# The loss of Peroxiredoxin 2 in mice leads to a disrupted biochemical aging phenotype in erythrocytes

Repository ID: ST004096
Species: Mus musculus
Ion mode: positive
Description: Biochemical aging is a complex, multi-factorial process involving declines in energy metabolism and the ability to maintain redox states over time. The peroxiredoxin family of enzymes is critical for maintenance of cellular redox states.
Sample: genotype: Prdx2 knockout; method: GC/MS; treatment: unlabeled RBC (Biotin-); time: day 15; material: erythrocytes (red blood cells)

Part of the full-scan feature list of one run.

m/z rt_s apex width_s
54.1 282 7.6e4 1
204.1 282 7.4e4 1
208.1 282 1.6e5 3
61.1 282 1.1e5 1
187.2 282 9.3e4 1
193.3 283 6.7e4 2
355.1 283 6.5e4 2
281.2 284 1.1e5 5
268.2 284 8.0e4 2
61.1 284 2.7e5 1
169.5 284 2.5e5 2
194.9 284 2.2e5 1
169.0 284 2.0e5 1
62.1 284 1.4e5 2
90.0 284 1.2e5 1
95.1 284 8.8e4 2
124.2 284 8.4e4 1
253.6 284 8.3e4 2
141.9 284 8.2e4 2
102.1 284 7.1e4 4
210.2 284 7.0e4 2
180.2 284 6.9e4 2
68.0 285 3.0e5 1
97.1 285 2.8e5 1
135.1 285 2.7e5 1
269.3 285 2.7e5 2
53.1 285 2.6e5 1
60.1 285 2.5e5 1
96.0 285 2.5e5 1
144.1 285 2.4e5 1
82.1 285 2.3e5 1
145.2 285 2.2e5 1
129.4 285 2.2e5 2
241.2 285 1.8e5 1
254.3 285 1.7e5 1
91.1 285 1.6e5 1
105.1 285 1.6e5 1
106.0 285 1.5e5 1
134.1 285 1.4e5 1
185.2 285 1.3e5 1
111.2 285 1.2e5 1
67.1 285 1.2e5 2
52.1 285 1.2e5 1
101.1 285 1.1e5 2
64.0 285 1.1e5 2
193.0 285 1.1e5 3
80.1 285 1.1e5 1
209.2 285 9.6e4 3
110.0 285 9.0e4 1
184.3 285 8.2e4 1
221.2 285 8.0e4 1
93.2 285 8.0e4 2
168.2 285 7.2e4 1
186.2 285 7.0e4 1
65.1 285 7.0e4 3
119.0 285 2.6e5 1
51.2 285 1.3e5 1
89.1 285 1.1e5 2
98.0 285 8.8e4 1
187.4 285 7.3e4 2
94.2 285 8.1e4 2
191.1 286 2.5e5 1
145.9 286 2.0e5 2
133.0 286 1.8e5 1
66.2 286 1.5e5 3
218.1 286 1.3e5 1
68.1 287 1.6e5 1
96.2 287 1.4e5 2
95.8 287 1.1e5 2
65.8 287 7.7e4 3
146.5 289 1.3e5 2
189.2 289 6.4e4 2
267.1 289 8.1e4 10
68.7 291 1.3e5 1
86.2 291 2.5e5 2
120.1 291 8.3e4 3
101.0 292 1.0e5 1
91.3 292 8.3e4 1
80.0 292 7.5e4 1
190.6 292 7.4e4 4
311.1 292 7.4e4 1
70.4 292 6.3e4 3
54.1 292 2.8e5 1
69.0 292 2.7e5 4
89.1 292 2.6e5 1
91.0 292 2.4e5 1
70.0 292 2.3e5 1
57.1 292 2.2e5 1
76.1 292 2.0e5 1
281.2 292 1.2e5 2
80.3 292 1.2e5 1
79.1 292 9.1e4 1
71.1 292 8.2e4 1
60.0 292 8.0e4 1
97.1 292 7.7e4 1
53.1 292 7.7e4 1
51.1 292 7.5e4 1
84.2 292 7.4e4 1
61.0 292 1.6e5 1
66.1 292 1.4e5 1
